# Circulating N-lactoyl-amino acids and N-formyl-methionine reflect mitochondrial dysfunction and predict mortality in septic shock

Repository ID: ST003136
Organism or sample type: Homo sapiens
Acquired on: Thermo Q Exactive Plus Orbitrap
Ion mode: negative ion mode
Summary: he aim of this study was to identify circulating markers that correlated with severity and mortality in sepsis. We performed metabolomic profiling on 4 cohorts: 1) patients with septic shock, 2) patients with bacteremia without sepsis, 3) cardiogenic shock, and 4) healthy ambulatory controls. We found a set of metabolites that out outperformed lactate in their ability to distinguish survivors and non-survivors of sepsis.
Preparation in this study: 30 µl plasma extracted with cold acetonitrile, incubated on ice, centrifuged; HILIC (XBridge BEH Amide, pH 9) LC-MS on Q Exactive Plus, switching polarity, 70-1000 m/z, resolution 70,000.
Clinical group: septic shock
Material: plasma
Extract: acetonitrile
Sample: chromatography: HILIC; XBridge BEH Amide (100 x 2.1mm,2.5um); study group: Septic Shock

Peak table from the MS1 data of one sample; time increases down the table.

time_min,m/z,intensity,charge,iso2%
5.12,200.986,1.6e5,-,-
5.12,283.103,1.4e5,-,-
5.14,348.143,9.2e5,-,-
5.14,196.073,9.2e5,-,-
5.14,112.017,6.8e5,-,-
5.14,270.062,4.9e5,-,-
5.14,319.115,4.7e5,-,-
5.14,127.001,4.2e5,-,-
5.14,113.020,4.0e5,-,-
5.14,117.033,3.9e5,-,-
5.14,401.076,3.9e5,-,-
5.14,322.123,3.6e5,-,-
5.14,267.079,3.3e5,-,-
5.14,112.986,3.1e5,-,-
5.14,227.079,3.0e5,-,-
5.14,314.093,2.9e5,-,-
5.14,201.038,2.8e5,-,-
5.14,394.135,1.9e5,-,-
5.14,89.029,1.8e5,-,-
5.14,335.129,1.8e5,-,-
5.14,496.230,1.6e5,-,-
5.14,133.014,1.4e5,-,-
5.14,110.025,1.2e5,-,-
5.14,113.064,1.2e5,-,-
5.14,92.064,1.1e5,-,-
5.14,283.041,9.9e4,-,-
5.14,161.114,9.0e4,-,-
5.16,159.077,9.0e5,-,-
5.16,311.109,8.7e5,-,-
5.16,364.137,6.4e5,-,-
5.16,163.061,5.7e5,-,-
5.16,553.189,4.7e5,-,-
5.16,317.130,4.5e5,-,-
5.16,171.066,4.1e5,-,-
5.16,120.045,2.7e5,-,-
5.16,202.120,2.4e5,-,-
5.16,153.059,2.2e5,-,-
5.16,329.109,2.1e5,-,-
5.16,190.054,2.0e5,-,-
5.16,271.067,2.0e5,-,-
